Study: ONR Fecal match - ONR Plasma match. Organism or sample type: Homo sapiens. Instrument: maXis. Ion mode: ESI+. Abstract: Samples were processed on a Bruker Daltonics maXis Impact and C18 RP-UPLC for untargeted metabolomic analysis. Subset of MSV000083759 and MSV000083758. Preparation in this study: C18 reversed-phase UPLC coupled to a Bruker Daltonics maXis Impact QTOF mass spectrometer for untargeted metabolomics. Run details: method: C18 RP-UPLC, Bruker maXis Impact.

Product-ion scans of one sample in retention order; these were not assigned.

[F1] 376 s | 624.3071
209.079 6
211.094 2
227.128 2
393.971 2
435.199 8
436.204 2
437.216 7
475.994 2
477.990 4
540.007 10
558.018 3
621.391 2
622.029 100
624.307 15

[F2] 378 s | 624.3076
209.079 2
393.973 3
435.201 3
437.214 2
455.988 2
475.994 2
477.990 4
540.006 10
558.017 3
621.361 2
622.029 100
624.309 6

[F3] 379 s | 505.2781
123.081 2
125.097 4
127.075 2
137.059 2
139.112 3
145.102 2
147.082 2
149.096 2
159.118 2
163.112 3
211.094 4
227.130 2
249.112 2
291.158 2
317.173 100
318.177 18
319.169 3
333.203 3
335.188 3
349.199 3
485.283 2
502.281 3
503.297 70
505.279 57

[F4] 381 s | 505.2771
107.084 3
119.086 4
123.082 4
125.062 3
125.097 4
135.081 3
135.113 3
137.097 3
141.092 3
145.102 4
147.118 3
149.097 6
151.078 3
153.092 5
159.118 4
163.074 3
163.111 3
195.100 3
207.098 3
221.113 3
221.157 3
227.128 6
291.154 3
317.174 61
318.176 10
319.185 4
333.203 7
347.188 3
349.204 6
363.217 3
391.209 3
437.192 3
489.284 4
502.294 9
503.297 100
505.279 61

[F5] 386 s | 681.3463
123.042 1
125.095 1
163.111 1
171.100 1
191.106 1
209.117 1
211.095 3
227.128 4
228.132 1
249.107 1
249.147 1
267.121 7
268.125 1
305.139 1
335.220 2
336.224 1
337.234 1
365.191 2
365.232 1
366.197 1
367.209 1
369.258 1
379.209 1
415.233 1
437.214 7
438.219 3
439.229 1
455.224 1
491.226 1
493.242 16
494.244 5
495.248 1
678.317 2
678.390 4
679.392 8
681.346 100

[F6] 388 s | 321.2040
91.056 7
93.071 15
95.085 8
105.070 15
107.051 8
107.087 9
111.081 7
123.081 12
125.096 8
131.085 9
135.117 10
139.074 9
145.101 8
146.073 10
147.081 10
147.117 9
151.039 9
151.076 15
153.092 8
161.059 13
173.099 9
176.084 24
177.094 9
181.050 8
189.104 7
193.085 11
193.124 8
195.101 8
207.099 8
209.047 13
227.062 18
245.070 21
247.089 9
259.172 19
319.184 18
321.203 100

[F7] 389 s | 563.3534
107.085 2
125.097 2
127.076 2
149.097 2
153.093 2
155.108 2
171.102 2
189.117 2
193.120 2
195.103 2
227.126 4
245.139 2
249.149 2
321.206 2
335.182 2
335.216 2
337.199 2
345.202 2
363.216 6
377.229 2
401.225 2
403.246 2
405.227 2
419.243 4
421.255 8
422.260 3
445.261 4
447.271 12
448.272 4
463.270 3
503.294 4
505.313 7
506.314 3
560.330 9
561.339 77
563.354 100

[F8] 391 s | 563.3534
107.086 3
123.081 3
125.096 4
135.118 3
151.112 2
157.089 2
165.091 2
171.101 2
191.106 2
193.122 2
213.112 3
227.132 3
245.139 3
249.145 2
333.205 2
335.187 2
345.204 3
347.183 3
349.200 2
361.233 2
363.213 4
379.211 2
419.240 3
421.255 7
422.257 2
445.256 4
447.272 11
448.276 5
489.287 3
503.299 3
505.314 7
506.313 2
545.308 2
560.327 8
561.339 71
563.354 100

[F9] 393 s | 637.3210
107.086 3
123.043 3
123.080 3
125.097 5
145.103 5
149.095 3
153.093 4
155.105 3
171.102 10
189.114 4
209.118 4
211.092 5
213.112 4
227.127 13
235.090 3
237.111 3
245.139 3
249.145 5
253.144 5
291.196 3
331.190 3
335.186 5
335.217 4
393.223 5
419.244 6
423.200 6
437.222 3
439.229 5
449.215 10
451.231 4
463.234 4
519.332 4
617.363 6
634.360 23
635.374 72
637.322 100

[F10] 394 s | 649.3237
227.128 2
249.110 5
333.205 2
335.220 4
337.105 100
338.108 14
423.199 2
461.216 5
475.231 3
647.387 5
649.320 44

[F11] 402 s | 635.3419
125.096 3
127.112 1
149.096 2
151.113 1
163.113 2
165.090 2
171.104 2
183.101 2
189.112 2
191.105 1
193.122 1
209.120 2
211.094 2
227.129 5
249.110 17
249.147 2
250.114 3
251.124 2
333.202 2
337.108 2
351.214 2
365.230 2
379.205 2
409.221 9
410.225 2
447.236 15
448.239 4
449.251 2
461.261 1
475.234 6
476.230 3
517.312 2
632.346 5
632.424 2
633.360 31
635.341 100

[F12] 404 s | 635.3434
125.097 7
147.117 4
153.091 4
163.114 4
165.090 5
179.105 5
189.113 4
191.105 4
193.121 4
209.117 4
227.129 12
245.137 4
247.130 4
249.111 9
249.148 6
265.144 4
277.177 4
333.205 5
335.186 4
349.201 5
351.178 5
363.214 4
365.224 4
393.221 4
409.223 4
417.229 4
447.228 5
475.232 5
477.243 4
519.332 5
575.317 4
619.372 4
632.351 17
632.389 15
633.360 87
635.343 100

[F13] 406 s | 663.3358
97.102 1
107.085 1
119.084 1
125.097 2
135.115 1
151.112 1
153.092 1
155.108 1
163.113 1
171.102 1
189.112 1
209.118 1
211.095 4
227.128 6
228.130 1
249.110 18
250.115 2
289.144 1
335.221 1
365.230 1
393.266 1
415.229 1
437.215 11
438.219 3
453.245 1
473.273 1
475.232 18
476.235 5
477.239 1
660.375 2
661.388 7
663.336 100

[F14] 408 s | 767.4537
123.117 1
125.095 1
149.096 1
167.108 1
171.103 3
189.111 1
195.102 1
211.094 2
213.109 2
227.128 9
228.131 1
245.139 2
351.184 1
353.202 2
353.229 3
365.194 1
369.222 1
395.239 1
407.242 1
415.236 2
423.240 1
437.215 8
438.216 1
439.232 2
451.234 1
577.339 2
579.350 13
580.354 4
581.362 1
593.326 1
595.312 1
609.333 1
749.436 2
764.426 7
765.434 25
767.454 100

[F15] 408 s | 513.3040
81.069 3
95.086 4
97.101 2
99.081 3
107.086 3
109.064 2
109.103 4
111.082 3
119.087 2
121.102 3
123.080 3
125.094 3
133.102 4
135.078 3
137.096 3
151.075 2
155.107 3
159.121 2
165.126 3
171.104 4
173.133 3
181.083 3
181.121 2
183.102 2
189.114 3
193.123 2
207.099 2
209.115 3
227.125 2
467.261 100
468.265 31
469.272 4
510.312 6
511.285 12
511.332 27
513.300 13

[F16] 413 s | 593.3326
99.081 5
123.044 4
125.097 14
149.095 5
163.109 4
165.087 6
171.103 6
189.112 5
191.104 5
195.099 6
209.118 8
227.128 17
249.147 7
265.144 5
267.163 5
275.126 12
293.135 4
333.203 6
335.188 5
349.199 8
351.210 5
389.228 5
391.207 7
401.233 6
402.234 8
405.225 9
409.217 4
433.255 9
435.240 8
435.272 7
439.231 5
493.245 4
575.317 15
590.344 17
591.346 99
593.332 100

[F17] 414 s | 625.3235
393.969 3
455.987 2
475.994 3
477.990 4
540.006 12
541.008 2
558.017 4
622.029 100
623.032 25
623.344 7
625.322 8

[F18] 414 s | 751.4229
121.066 3
123.081 2
151.110 3
157.087 3
167.106 3
171.101 4
189.113 5
191.106 3
193.122 3
213.114 3
223.094 3
227.128 14
228.132 3
245.137 3
251.125 3
275.201 4
293.212 3
335.189 4
351.216 4
391.246 8
397.221 3
409.231 3
415.235 2
423.206 6
437.212 4
561.302 3
563.318 4
565.329 3
567.311 3
577.335 4
733.418 3
735.416 3
747.437 3
748.418 13
749.412 49
751.423 100

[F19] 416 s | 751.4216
123.040 3
125.098 9
137.094 3
171.101 5
189.110 5
213.115 3
227.129 10
228.133 4
245.137 8
291.193 3
293.213 4
309.164 3
349.198 4
351.216 5
379.206 3
381.223 3
391.248 6
407.235 3
415.236 4
421.255 3
423.199 5
423.236 4
451.291 3
507.293 4
563.314 5
564.330 3
565.333 4
577.331 4
579.347 5
735.410 4
736.436 3
737.444 3
747.460 3
748.426 15
749.414 58
751.420 100

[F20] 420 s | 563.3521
125.096 6
147.118 4
149.096 4
163.111 3
165.090 5
191.108 3
193.120 4
195.102 3
207.102 4
227.128 11
245.139 5
249.147 4
261.148 3
277.175 3
291.156 4
321.206 3
323.181 5
345.205 6
361.234 3
363.215 4
377.230 4
379.204 4
407.240 3
419.241 5
421.256 4
445.259 3
447.274 14
448.274 4
449.252 3
489.278 4
503.298 5
505.315 9
543.327 3
560.332 12
561.339 96
563.353 100

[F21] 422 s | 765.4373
97.101 2
109.100 2
123.040 2
125.095 3
153.091 2
167.105 2
171.103 4
189.111 2
191.108 2
211.096 2
227.128 11
245.139 3
277.176 2
291.193 2
333.202 2
351.180 2
351.214 6
381.233 2
385.221 2
391.246 4
401.215 2
415.232 3
437.216 6
453.265 2
455.224 2
521.317 2
575.335 2
577.332 7
578.337 4
579.355 5
580.358 2
747.384 2
761.440 2
762.415 8
763.422 36
765.437 100

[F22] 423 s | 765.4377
125.096 2
145.102 2
163.114 1
171.101 3
191.107 2
207.101 2
211.095 2
227.128 10
228.133 2
245.139 3
251.128 2
275.203 1
291.199 2
293.210 2
349.198 2
351.215 4
391.245 3
397.222 2
409.221 2
415.233 2
416.238 1
437.217 7
438.223 2
439.233 3
455.235 2
463.256 1
575.315 2
577.336 7
578.342 3
579.346 5
581.261 2
581.327 1
745.413 2
762.416 6
763.423 35
765.438 100

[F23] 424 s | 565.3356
107.086 2
109.064 2
123.080 3
125.096 6
133.102 3
137.095 2
151.112 2
153.091 3
171.103 3
183.103 3
189.114 2
211.093 2
227.127 6
245.139 2
249.145 2
259.167 5
269.134 7
321.203 8
333.204 3
361.235 3
363.216 5
377.197 3
377.230 4
381.222 2
389.233 2
407.241 4
419.235 2
421.254 6
447.272 8
449.253 2
505.317 6
506.321 3
545.339 3
562.342 21
563.353 100
565.338 51

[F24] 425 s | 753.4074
109.103 2
125.094 2
135.081 2
153.091 3
165.094 2
167.110 1
171.101 4
189.114 2
209.118 2
211.096 2
227.128 8
228.132 2
245.139 2
253.142 1
289.186 1
339.170 1
349.197 1
353.195 6
391.206 2
391.247 1
397.220 2
423.201 6
425.250 2
437.219 2
439.235 2
447.274 2
565.299 6
566.303 2
567.317 2
579.317 4
595.326 2
733.410 2
749.407 2
750.412 13
751.420 31
753.406 100

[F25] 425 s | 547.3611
95.086 3
97.102 3
107.086 2
109.102 2
119.085 2
123.081 2
125.096 7
139.112 2
153.089 2
157.087 3
165.089 2
171.101 5
175.112 2
189.113 3
191.106 2
213.113 4
227.129 15
231.122 2
231.210 3
245.138 8
249.149 3
265.144 2
282.217 2
335.183 3
347.222 2
349.203 2
391.210 2
421.264 2
429.261 2
431.236 2
433.259 5
447.270 2
527.324 2
544.332 7
545.346 66
547.359 100

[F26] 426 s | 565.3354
107.086 3
125.097 5
145.102 2
149.096 2
151.075 2
171.101 2
177.128 2
191.103 3
193.122 2
209.119 2
227.126 5
245.137 2
249.149 2
267.156 2
269.135 2
321.203 3
323.179 2
337.198 2
347.219 2
363.216 2
377.229 3
391.211 2
407.244 2
419.243 2
421.258 5
422.258 2
446.255 2
447.273 9
448.271 2
505.312 6
506.317 2
545.341 2
549.339 2
562.343 14
563.354 75
565.337 100

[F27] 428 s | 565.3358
123.080 2
125.096 4
149.094 3
151.111 2
171.100 6
179.070 2
193.121 5
195.098 3
207.137 3
227.130 5
245.139 2
246.141 3
249.145 3
265.143 2
279.157 2
293.175 2
335.183 2
346.205 2
349.236 2
377.188 2
403.245 2
407.243 3
421.256 3
447.235 3
447.271 8
448.276 3
505.315 5
545.340 4
562.343 20
563.354 100
565.338 76

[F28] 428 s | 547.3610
107.087 3
109.104 2
123.040 3
123.082 2
125.096 3
147.117 2
163.111 3
165.087 2
171.102 3
193.121 3
195.104 3
213.114 2
227.127 4
245.139 3
317.173 4
333.201 2
335.184 2
337.208 2
345.202 2
347.220 3
357.241 3
359.219 2
361.196 2
363.212 4
375.217 2
391.208 3
391.244 2
403.245 3
429.262 3
431.239 3
431.273 3
433.253 3
447.269 2
544.331 5
545.345 66
547.360 100

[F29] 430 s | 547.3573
81.070 2
97.065 2
107.086 3
109.100 2
111.080 2
125.096 3
133.103 2
135.116 2
147.117 2
155.107 2
161.097 1
161.132 1
163.113 2
165.089 2
167.107 2
213.114 2
233.117 2
245.140 2
249.147 2
265.138 2
317.171 3
333.204 2
347.221 2
357.243 8
358.245 2
361.237 2
363.180 2
363.223 2
429.261 2
431.279 2
433.255 4
447.268 2
531.324 2
544.332 5
545.344 57
547.359 100

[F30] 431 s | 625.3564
393.973 3
409.221 2
437.249 2
455.990 3
465.248 2
475.994 3
477.990 5
540.007 13
541.009 2
558.016 4
622.029 100
623.031 26
623.367 5
625.357 18

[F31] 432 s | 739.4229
107.086 3
109.100 2
119.085 3
125.096 8
153.092 3
165.094 3
171.101 7
189.112 3
211.095 4
213.115 3
227.129 24
228.129 3
245.138 7
273.188 3
275.197 3
291.194 6
353.195 7
393.261 3
397.220 3
409.222 4
413.214 3
415.232 6
437.213 4
549.315 3
551.318 8
553.331 2
579.314 5
580.337 2
593.328 3
595.311 5
609.312 3
623.311 2
735.403 3
736.420 14
737.432 66
739.422 100

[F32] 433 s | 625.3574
393.973 3
437.251 2
455.986 3
475.993 3
477.990 5
540.006 13
541.010 3
558.017 4
622.029 100
623.031 26
623.362 5
625.357 15

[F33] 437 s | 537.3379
81.069 4
95.049 4
109.102 6
119.086 4
123.080 5
125.096 11
127.111 4
149.129 4
151.113 9
153.097 4
155.106 7
171.103 4
181.119 4
189.115 4
193.084 4
193.121 8
211.097 5
213.114 4
225.115 4
227.128 10
275.203 6
277.213 5
309.170 5
335.186 4
347.220 57
348.227 8
351.215 7
377.235 4
379.210 7
409.223 6
419.241 6
519.333 9
534.309 18
534.349 21
535.326 100
537.340 88

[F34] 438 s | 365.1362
79.055 3
105.036 2
109.100 3
123.079 4
125.098 2
151.114 2
153.091 2
173.133 2
205.119 3
213.045 2
239.127 4
243.100 4
263.079 2
319.221 2
363.215 3
363.251 8
365.136 100

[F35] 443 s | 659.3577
227.130 2
243.101 2
317.210 4
363.251 2
365.136 100
366.140 21
367.143 3
657.391 5

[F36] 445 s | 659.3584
95.085 4
97.100 3
107.086 5
125.097 6
149.096 3
155.107 3
159.116 3
161.133 3
165.092 3
167.107 3
171.102 7
189.111 3
213.113 3
227.127 10
245.144 3
277.216 3
289.170 3
291.158 3
307.194 4
317.177 4
317.210 10
319.220 4
345.203 3
347.184 3
363.243 3
365.136 100
366.141 19
367.140 4
433.218 3
451.320 3
453.342 3
545.345 5
547.356 3
656.382 7
656.432 6
657.374 23

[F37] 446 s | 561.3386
97.102 4
109.103 4
149.097 5
153.092 5
165.091 4
167.107 4
171.100 5
191.103 4
193.120 8
227.128 12
235.129 4
249.147 5
261.144 4
267.159 4
291.156 7
293.174 5
317.174 5
333.204 5
335.182 4
345.207 9
347.221 6
363.213 6
373.230 4
375.215 8
376.224 5
403.240 4
417.225 4
419.245 9
421.256 7
445.256 5
447.277 9
449.250 3
505.314 5
558.333 7
559.326 52
561.341 100

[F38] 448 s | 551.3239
97.102 5
107.086 4
109.102 5
125.097 12
141.092 4
151.076 4
151.112 4
153.091 6
163.112 5
165.091 6
171.101 5
179.106 4
191.106 4
192.139 6
193.123 25
209.079 24
210.082 4
227.129 10
235.093 5
245.138 11
263.202 4
265.143 4
290.210 5
291.197 13
335.183 4
339.251 4
347.219 5
351.212 4
365.232 8
391.207 10
407.209 6
433.256 5
533.344 4
548.362 60
549.340 100
551.323 95

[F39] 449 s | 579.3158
107.087 2
123.080 2
125.097 3
149.097 1
153.090 2
163.111 2
171.099 1
179.106 1
189.111 2
209.079 16
210.081 1
211.093 1
223.095 1
227.130 2
245.134 1
261.151 1
293.172 1
331.188 2
332.194 2
333.205 1
335.184 2
335.222 1
353.196 3
361.243 1
363.212 1
369.229 2
391.210 18
392.214 4
393.224 7
394.230 1
409.217 1
435.198 5
463.259 1
576.319 11
577.332 35
579.314 100

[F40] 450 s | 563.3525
125.097 5
135.082 3
151.075 4
189.125 3
191.105 3
193.121 4
195.101 3
209.119 4
235.135 3
245.138 4
249.113 3
249.148 3
277.178 3
307.189 3
319.188 3
335.181 3
345.203 3
347.182 3
347.218 5
349.198 4
363.213 5
377.229 3
403.247 4
419.241 5
421.259 3
445.258 4
447.276 5
503.298 3
504.302 3
505.313 3
543.328 3
545.342 3
560.326 11
561.341 70
561.390 37
563.355 100
